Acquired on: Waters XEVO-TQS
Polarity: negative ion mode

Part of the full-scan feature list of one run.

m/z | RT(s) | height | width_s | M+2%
128.165 | 256 | 1.8e6 | 92 | -
164.914 | 258 | 5.9e6 | 84 | -
341.157 | 258 | 2.2e6 | 32 | -
283.670 | 258 | 1.8e6 | 63 | -
164.850 | 261 | 6.9e6 | 71 | -
165.234 | 261 | 5.4e6 | 40 | -
180.279 | 261 | 3.4e6 | 18 | -
201.086 | 261 | 2.8e6 | 47 | -
121.314 | 261 | 2.4e6 | 16 | -
116.897 | 264 | 3.4e6 | 13 | -
88.790 | 264 | 1.8e6 | 74 | -
121.122 | 266 | 3.3e6 | 24 | -
121.250 | 266 | 2.6e6 | 34 | -
284.246 | 266 | 1.9e6 | 45 | -
117.217 | 266 | 1.9e6 | 63 | -
120.610 | 266 | 1.9e6 | 21 | -
164.978 | 269 | 6.2e6 | 37 | -
164.722 | 269 | 5.8e6 | 18 | -
164.658 | 269 | 4.3e6 | 42 | -
120.738 | 269 | 2.5e6 | 74 | -
157.103 | 269 | 2.3e6 | 26 | -
125.796 | 269 | 1.8e6 | 37 | -
165.298 | 271 | 3.1e6 | 69 | -
164.465 | 271 | 2.4e6 | 53 | -
282.646 | 271 | 2.0e6 | 21 | -
61.515 | 274 | 3.4e6 | 18 | -
115.296 | 274 | 2.2e6 | 32 | -
61.451 | 274 | 1.9e6 | 90 | -
171.444 | 277 | 1.9e6 | 21 | -
200.637 | 279 | 3.1e6 | 8 | -
200.765 | 279 | 2.2e6 | 24 | -
126.052 | 279 | 2.1e6 | 24 | -
119.137 | 279 | 2.0e6 | 53 | -
283.286 | 285 | 3.5e6 | 32 | -
164.529 | 285 | 3.1e6 | 40 | -
120.674 | 285 | 2.2e6 | 74 | -
266.641 | 285 | 1.9e6 | 42 | -
201.150 | 287 | 2.4e6 | 37 | -
266.961 | 287 | 1.9e6 | 66 | -
121.058 | 290 | 3.0e6 | 21 | -
168.883 | 290 | 1.9e6 | 61 | -
123.939 | 290 | 1.9e6 | 63 | -
118.881 | 298 | 1.8e6 | 47 | -
126.116 | 298 | 1.8e6 | 53 | -
451.518 | 300 | 1.8e6 | 40 | -
157.231 | 303 | 2.4e6 | 11 | -
187.257 | 303 | 2.3e6 | 16 | -
478.787 | 303 | 2.0e6 | 29 | -
151.853 | 311 | 2.0e6 | 21 | -
94.680 | 311 | 1.8e6 | 66 | -
341.285 | 314 | 1.9e6 | 24 | -
340.965 | 316 | 1.8e6 | 26 | -
62.219 | 319 | 4.9e6 | 74 | -
187.001 | 319 | 2.5e6 | 13 | -
187.065 | 319 | 2.0e6 | 40 | -
341.029 | 319 | 2.0e6 | 40 | -
137.000 | 321 | 2.6e6 | 55 | -
498.823 | 321 | 1.9e6 | 74 | -
114.848 | 324 | 3.4e6 | 42 | -
172.980 | 327 | 3.0e6 | 34 | -
232.967 | 327 | 2.0e6 | 32 | -
136.744 | 327 | 1.8e6 | 53 | -
477.827 | 329 | 1.9e6 | 21 | -
62.283 | 332 | 3.8e6 | 13 | -
165.362 | 332 | 3.1e6 | 26 | -
201.022 | 332 | 2.1e6 | 13 | -
172.724 | 335 | 2.4e6 | 32 | -
123.747 | 335 | 2.2e6 | 40 | -
127.845 | 335 | 1.8e6 | 18 | -
173.044 | 337 | 2.8e6 | 29 | -
172.468 | 337 | 2.0e6 | 45 | -
282.646 | 340 | 2.2e6 | 32 | -
255.886 | 340 | 1.8e6 | 55 | -
266.769 | 343 | 2.4e6 | 26 | -
172.660 | 343 | 2.1e6 | 34 | -
449.661 | 345 | 2.3e6 | 18 | -
253.133 | 345 | 2.0e6 | 24 | -
140.713 | 348 | 2.8e6 | 21 | -
216.899 | 350 | 2.9e6 | 21 | -
137.128 | 350 | 1.8e6 | 29 | -
116.897 | 353 | 3.6e6 | 18 | -
136.872 | 356 | 2.6e6 | 16 | -
147.179 | 358 | 2.4e6 | 16 | -
450.686 | 364 | 2.4e6 | 32 | -
451.326 | 364 | 1.8e6 | 82 | -
197.180 | 366 | 1.9e6 | 34 | -
154.798 | 366 | 1.9e6 | 11 | -
117.217 | 366 | 1.9e6 | 69 | -
256.142 | 369 | 1.9e6 | 61 | -
451.006 | 372 | 2.2e6 | 34 | -
178.422 | 379 | 2.1e6 | 42 | -
146.795 | 382 | 2.7e6 | 16 | -
197.116 | 382 | 1.8e6 | 29 | -
118.561 | 382 | 1.8e6 | 18 | -
137.064 | 385 | 2.2e6 | 140 | -
200.894 | 387 | 2.3e6 | 11 | -
138.088 | 387 | 1.8e6 | 21 | -
146.987 | 390 | 1.9e6 | 24 | -
282.646 | 390 | 1.8e6 | 21 | -
450.430 | 395 | 2.9e6 | 69 | -
